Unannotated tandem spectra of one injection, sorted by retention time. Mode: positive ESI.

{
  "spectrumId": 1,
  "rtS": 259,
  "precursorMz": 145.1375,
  "peaks": [[103.076,60],[104.009,16],[109.102,25],[115.075,81],[117.091,100],[122.018,16],[123.037,17],[125.097,20],[126.969,16],[127.119,23]]
}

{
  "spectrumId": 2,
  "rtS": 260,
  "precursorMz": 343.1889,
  "peaks": [[105.033,38],[106.039,9],[119.088,6],[128.987,5],[163.076,100],[164.079,21],[204.107,6],[219.087,8],[237.095,6],[284.266,5]]
}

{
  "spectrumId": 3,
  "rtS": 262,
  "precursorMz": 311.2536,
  "peaks": [[139.112,35],[147.119,15],[149.058,18],[155.105,35],[177.133,15],[181.118,21],[275.199,22],[277.218,16],[293.209,100],[294.214,18]]
}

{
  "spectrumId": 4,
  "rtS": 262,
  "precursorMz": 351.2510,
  "peaks": [[91.053,41],[123.115,68],[130.048,44],[131.055,41],[145.124,43],[198.071,41],[243.146,40],[329.124,40],[349.197,100],[349.274,41]]
}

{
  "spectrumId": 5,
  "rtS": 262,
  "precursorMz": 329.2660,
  "peaks": [[105.034,14],[109.102,17],[139.111,18],[149.060,100],[157.122,25],[173.117,16],[275.199,30],[293.211,91],[311.218,43],[312.222,14]]
}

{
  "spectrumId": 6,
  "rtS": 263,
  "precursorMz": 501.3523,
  "peaks": [[119.085,14],[261.109,100],[262.112,18],[305.246,38],[323.258,39],[324.263,15],[401.270,10],[423.751,11],[484.280,10],[498.289,12]]
}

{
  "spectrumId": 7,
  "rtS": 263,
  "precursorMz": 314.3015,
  "peaks": [[105.033,15],[106.037,5],[149.059,100],[150.063,10],[209.151,5],[259.073,5],[278.248,24],[279.254,6],[296.265,6],[312.235,5]]
}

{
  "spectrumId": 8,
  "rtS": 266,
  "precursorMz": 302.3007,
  "peaks": [[236.238,17],[237.241,5],[248.236,8],[249.225,5],[264.232,6],[266.248,100],[267.250,14],[284.260,11]]
}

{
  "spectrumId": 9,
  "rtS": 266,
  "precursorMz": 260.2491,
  "peaks": [[105.071,14],[106.087,100],[107.089,12],[157.105,12],[159.115,12],[185.149,14],[199.169,55],[207.038,13],[242.152,14],[244.089,13]]
}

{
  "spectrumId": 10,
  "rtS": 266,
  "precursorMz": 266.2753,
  "peaks": [[133.060,58],[142.131,72],[225.153,100],[227.088,58],[248.246,65],[249.226,58],[260.101,70],[260.169,56],[264.158,79],[264.238,60]]
}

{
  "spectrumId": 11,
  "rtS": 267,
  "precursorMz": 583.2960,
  "peaks": [[115.058,77],[117.069,90],[143.084,98],[163.074,100],[254.140,67],[266.249,83],[279.162,77],[306.208,70],[343.171,67],[523.216,83]]
}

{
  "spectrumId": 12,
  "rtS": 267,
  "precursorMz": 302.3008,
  "peaks": [[95.083,6],[109.101,6],[183.176,10],[236.236,23],[248.240,6],[249.226,7],[264.236,9],[266.249,100],[267.251,24],[284.257,16]]
}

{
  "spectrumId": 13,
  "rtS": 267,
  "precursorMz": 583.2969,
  "peaks": [[97.127,64],[117.090,73],[157.097,89],[268.169,100],[343.147,64],[463.192,77],[523.210,73],[581.227,77],[581.300,80],[581.365,64]]
}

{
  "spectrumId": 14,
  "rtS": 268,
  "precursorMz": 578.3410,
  "peaks": [[167.105,13],[201.127,19],[261.110,29],[337.105,100],[337.234,11],[338.110,43],[365.136,16],[441.213,22],[442.215,13],[501.225,12]]
}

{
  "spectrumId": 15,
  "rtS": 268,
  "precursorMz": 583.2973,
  "peaks": [[125.092,92],[131.077,55],[143.088,71],[337.105,74],[349.199,55],[523.218,74],[549.306,63],[580.348,61],[581.278,57],[581.355,100]]
}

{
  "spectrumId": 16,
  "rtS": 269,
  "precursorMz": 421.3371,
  "peaks": [[153.091,27],[177.088,27],[199.105,29],[243.163,33],[261.112,29],[263.129,38],[323.146,28],[365.131,50],[385.230,37],[419.248,100]]
}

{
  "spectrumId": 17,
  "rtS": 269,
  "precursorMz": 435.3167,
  "peaks": [[105.073,32],[171.102,34],[227.131,46],[229.144,33],[245.142,40],[326.061,34],[399.236,40],[417.257,38],[433.208,31],[433.253,100]]
}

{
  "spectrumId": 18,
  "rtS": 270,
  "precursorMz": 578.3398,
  "peaks": [[201.131,27],[261.111,19],[261.150,17],[337.104,100],[338.110,49],[365.134,22],[381.191,22],[441.213,43],[442.226,17],[559.309,19]]
}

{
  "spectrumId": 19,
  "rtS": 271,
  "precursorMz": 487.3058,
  "peaks": [[110.976,11],[149.061,13],[227.128,100],[245.137,30],[246.151,14],[261.107,24],[283.156,13],[299.148,19],[469.244,92],[470.244,22]]
}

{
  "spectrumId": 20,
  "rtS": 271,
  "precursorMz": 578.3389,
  "peaks": [[117.069,20],[261.109,33],[262.109,15],[337.105,100],[338.112,29],[365.143,20],[441.209,41],[501.242,16],[575.347,15],[578.338,31]]
}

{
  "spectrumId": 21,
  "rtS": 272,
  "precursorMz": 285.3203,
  "peaks": [[240.231,100],[241.235,21]]
}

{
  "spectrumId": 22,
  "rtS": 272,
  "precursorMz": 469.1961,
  "peaks": [[105.033,31],[149.056,27],[197.023,25],[233.079,38],[253.161,21],[261.110,100],[279.187,21],[280.148,24],[466.769,21],[467.263,27]]
}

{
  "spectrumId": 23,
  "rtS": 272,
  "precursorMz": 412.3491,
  "peaks": [[95.089,66],[145.102,59],[149.090,70],[193.119,73],[225.118,100],[243.124,77],[304.120,59],[373.137,59],[377.177,59],[379.247,95]]
}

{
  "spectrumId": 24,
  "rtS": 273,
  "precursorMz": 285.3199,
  "peaks": [[106.088,6],[174.085,4],[214.091,5],[226.166,4],[237.104,6],[240.232,100],[241.236,14],[247.090,4]]
}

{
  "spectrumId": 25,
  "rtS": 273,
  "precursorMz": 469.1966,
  "peaks": [[205.128,35],[227.061,36],[243.065,38],[261.109,100],[309.113,36],[331.233,34],[351.158,38],[355.249,35],[367.186,38],[433.287,35]]
}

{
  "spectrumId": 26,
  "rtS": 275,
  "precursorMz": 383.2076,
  "peaks": [[85.028,36],[189.165,62],[228.105,35],[232.131,35],[321.206,42],[323.146,100],[324.148,46],[355.174,39],[363.219,54],[381.141,50]]
}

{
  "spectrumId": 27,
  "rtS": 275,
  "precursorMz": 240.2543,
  "peaks": [[105.033,41],[123.017,8],[163.075,100],[164.080,19],[165.075,8],[177.011,8],[205.117,7],[221.118,13],[222.154,8],[223.174,8]]
}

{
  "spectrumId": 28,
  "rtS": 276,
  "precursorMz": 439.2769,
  "peaks": [[93.069,90],[114.102,48],[175.093,52],[217.116,50],[284.065,50],[334.109,58],[352.165,50],[436.277,76],[437.205,68],[437.262,100]]
}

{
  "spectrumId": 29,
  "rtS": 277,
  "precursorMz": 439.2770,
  "peaks": [[121.102,38],[173.134,63],[191.187,49],[231.082,42],[255.133,42],[305.224,42],[366.238,46],[409.210,42],[436.271,43],[437.250,100]]
}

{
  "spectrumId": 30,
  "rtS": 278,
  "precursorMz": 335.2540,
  "peaks": [[128.063,29],[130.062,26],[135.119,29],[149.059,80],[150.064,100],[189.093,24],[315.062,45],[316.285,32],[319.214,40],[333.170,27]]
}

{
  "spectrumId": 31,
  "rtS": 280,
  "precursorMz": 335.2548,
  "peaks": [[105.034,78],[111.085,32],[119.085,32],[143.098,36],[149.056,100],[150.063,84],[277.214,36],[311.070,36],[317.204,49],[328.655,32]]
}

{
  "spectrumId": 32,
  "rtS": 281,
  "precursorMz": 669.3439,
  "peaks": [[121.100,65],[141.067,74],[154.078,61],[155.086,100],[185.127,61],[227.141,78],[358.197,70],[369.169,72],[487.989,65],[667.311,89]]
}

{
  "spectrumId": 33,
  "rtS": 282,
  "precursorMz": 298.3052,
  "peaks": [[107.072,6],[209.062,6],[250.253,8],[252.264,8],[257.245,6],[262.256,6],[279.199,6],[279.231,9],[280.264,100],[281.267,23]]
}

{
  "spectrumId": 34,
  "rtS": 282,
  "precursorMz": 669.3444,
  "peaks": [[117.068,31],[129.070,32],[141.069,57],[143.083,23],[154.077,26],[170.108,34],[185.133,27],[280.262,28],[288.293,100],[316.285,42]]
}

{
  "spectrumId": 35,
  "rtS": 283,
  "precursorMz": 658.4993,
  "peaks": [[203.140,9],[250.254,19],[280.263,35],[281.271,12],[282.267,9],[298.276,13],[316.284,100],[317.289,10],[341.112,12],[399.209,11]]
}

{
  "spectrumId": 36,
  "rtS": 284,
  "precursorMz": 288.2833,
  "peaks": [[88.075,10],[106.086,33],[118.906,5],[149.129,5],[151.073,6],[153.120,5],[159.118,5],[178.987,5],[227.200,100],[228.202,18]]
}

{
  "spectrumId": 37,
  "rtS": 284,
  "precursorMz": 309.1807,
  "peaks": [[102.045,55],[119.050,71],[137.058,68],[147.079,60],[161.059,91],[162.065,57],[235.072,100],[249.126,62],[267.103,57],[277.120,71]]
}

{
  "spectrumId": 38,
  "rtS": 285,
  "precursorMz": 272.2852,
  "peaks": [[95.087,5],[101.079,5],[107.084,8],[183.173,7],[224.235,16],[232.131,5],[236.237,7],[254.246,100],[255.253,26],[270.149,6]]
}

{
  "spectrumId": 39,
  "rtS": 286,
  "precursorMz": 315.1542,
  "peaks": [[105.033,45],[107.022,9],[121.061,8],[140.979,9],[149.059,100],[150.064,12],[151.078,8],[263.195,10],[280.262,18],[281.271,8]]
}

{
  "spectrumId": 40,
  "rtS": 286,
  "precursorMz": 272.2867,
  "peaks": [[100.074,6],[128.034,4],[224.239,16],[225.242,4],[236.237,9],[254.248,100],[255.250,15]]
}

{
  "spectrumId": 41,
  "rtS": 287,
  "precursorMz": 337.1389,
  "peaks": [[109.027,19],[113.971,19],[158.098,19],[161.099,19],[198.119,19],[215.070,21],[247.168,20],[321.083,20],[322.206,20],[335.220,100]]
}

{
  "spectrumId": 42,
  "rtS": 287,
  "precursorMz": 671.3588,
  "peaks": [[105.070,10],[119.085,14],[128.061,13],[163.077,15],[178.097,10],[185.133,14],[239.134,17],[337.105,16],[365.134,24],[669.272,100]]
}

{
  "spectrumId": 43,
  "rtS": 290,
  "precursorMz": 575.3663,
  "peaks": [[125.095,28],[227.126,28],[261.111,51],[335.223,26],[337.104,100],[365.139,29],[369.191,25],[387.202,50],[415.224,31],[557.298,36]]
}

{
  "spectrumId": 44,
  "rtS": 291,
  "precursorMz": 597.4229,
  "peaks": [[121.095,69],[153.066,72],[214.254,72],[227.121,100],[273.154,75],[323.188,72],[355.208,81],[411.195,75],[426.321,72],[595.325,78]]
}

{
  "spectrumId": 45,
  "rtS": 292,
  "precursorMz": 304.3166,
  "peaks": [[182.900,10],[214.117,10],[231.178,12],[256.263,34],[267.193,15],[268.262,92],[269.267,16],[286.276,100],[287.278,37],[288.274,16]]
}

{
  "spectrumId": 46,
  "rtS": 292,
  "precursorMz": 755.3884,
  "peaks": [[117.072,64],[153.069,56],[155.087,89],[169.098,100],[235.147,48],[253.158,85],[313.175,50],[339.069,47],[455.202,55],[456.199,48]]
}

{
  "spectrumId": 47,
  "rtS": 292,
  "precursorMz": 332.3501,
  "peaks": [[105.033,25],[106.037,7],[133.100,5],[149.059,100],[150.064,11],[179.069,5],[279.225,8],[290.145,5],[294.274,12],[295.280,8]]
}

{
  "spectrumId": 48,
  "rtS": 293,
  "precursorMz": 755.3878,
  "peaks": [[117.069,93],[131.091,80],[135.078,85],[141.071,76],[149.094,82],[154.077,87],[195.119,100],[365.140,78],[395.185,76],[695.289,87]]
}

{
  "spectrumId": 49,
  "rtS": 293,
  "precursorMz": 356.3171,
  "peaks": [[125.099,8],[163.074,11],[165.137,9],[195.175,29],[213.184,23],[221.150,10],[287.200,9],[297.206,100],[298.212,18],[354.688,10]]
}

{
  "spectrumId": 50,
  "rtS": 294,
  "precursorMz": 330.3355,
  "peaks": [[105.034,28],[149.060,100],[150.064,8],[161.102,10],[169.118,6],[197.002,7],[264.264,8],[265.220,9],[293.215,8],[294.277,30]]
}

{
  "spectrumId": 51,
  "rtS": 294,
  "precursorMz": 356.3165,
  "peaks": [[105.037,8],[113.072,7],[141.019,7],[163.077,27],[194.176,8],[195.175,19],[213.186,19],[281.211,19],[297.207,100],[298.210,31]]
}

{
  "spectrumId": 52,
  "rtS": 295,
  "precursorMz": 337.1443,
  "peaks": [[123.117,20],[160.981,17],[163.072,18],[170.961,19],[193.083,17],[205.157,17],[236.031,20],[303.189,18],[335.178,20],[335.220,100]]
}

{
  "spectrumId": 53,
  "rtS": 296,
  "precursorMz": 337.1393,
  "peaks": [[98.056,23],[105.033,25],[170.120,24],[187.113,25],[189.087,25],[189.112,24],[259.179,24],[271.091,23],[300.015,23],[335.219,100]]
}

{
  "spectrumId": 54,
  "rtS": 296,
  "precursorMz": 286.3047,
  "peaks": [[115.056,8],[149.057,9],[174.082,9],[228.207,10],[240.228,9],[251.128,9],[255.130,9],[268.266,100],[269.270,19],[284.287,22]]
}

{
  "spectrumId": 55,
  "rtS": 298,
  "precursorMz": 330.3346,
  "peaks": [[105.034,15],[125.094,6],[149.060,100],[150.064,8],[211.207,10],[251.207,6],[264.268,21],[294.279,92],[295.282,23],[312.292,15]]
}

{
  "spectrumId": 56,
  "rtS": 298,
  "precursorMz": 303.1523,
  "peaks": [[93.069,52],[138.105,63],[145.105,43],[163.074,100],[235.103,54],[237.006,50],[237.984,43],[245.150,55],[267.125,46],[293.147,48]]
}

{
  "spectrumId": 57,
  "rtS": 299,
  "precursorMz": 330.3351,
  "peaks": [[105.033,39],[106.035,8],[149.058,100],[150.059,14],[183.104,9],[234.107,8],[249.075,8],[294.182,8],[294.279,28],[295.281,26]]
}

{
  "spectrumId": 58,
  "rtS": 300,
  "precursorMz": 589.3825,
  "peaks": [[213.111,45],[227.128,82],[383.206,42],[397.221,24],[401.217,100],[415.230,56],[553.298,69],[554.308,35],[571.313,49],[572.310,24]]
}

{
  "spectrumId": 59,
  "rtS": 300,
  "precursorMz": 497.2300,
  "peaks": [[125.095,48],[232.131,27],[237.150,29],[261.110,100],[337.104,42],[337.201,28],[399.289,28],[461.322,33],[463.295,31],[495.274,31]]
}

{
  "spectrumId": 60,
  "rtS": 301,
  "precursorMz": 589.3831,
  "peaks": [[213.112,28],[227.127,61],[383.203,55],[397.224,25],[401.216,100],[415.233,45],[553.301,59],[554.311,30],[571.312,89],[572.309,24]]
}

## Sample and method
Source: Homo sapiens
Acquired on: maXis
Study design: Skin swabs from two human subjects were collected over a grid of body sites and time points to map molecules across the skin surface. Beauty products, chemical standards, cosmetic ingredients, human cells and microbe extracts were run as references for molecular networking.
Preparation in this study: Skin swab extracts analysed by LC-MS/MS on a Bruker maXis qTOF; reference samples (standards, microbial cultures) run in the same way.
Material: skin swab
Title: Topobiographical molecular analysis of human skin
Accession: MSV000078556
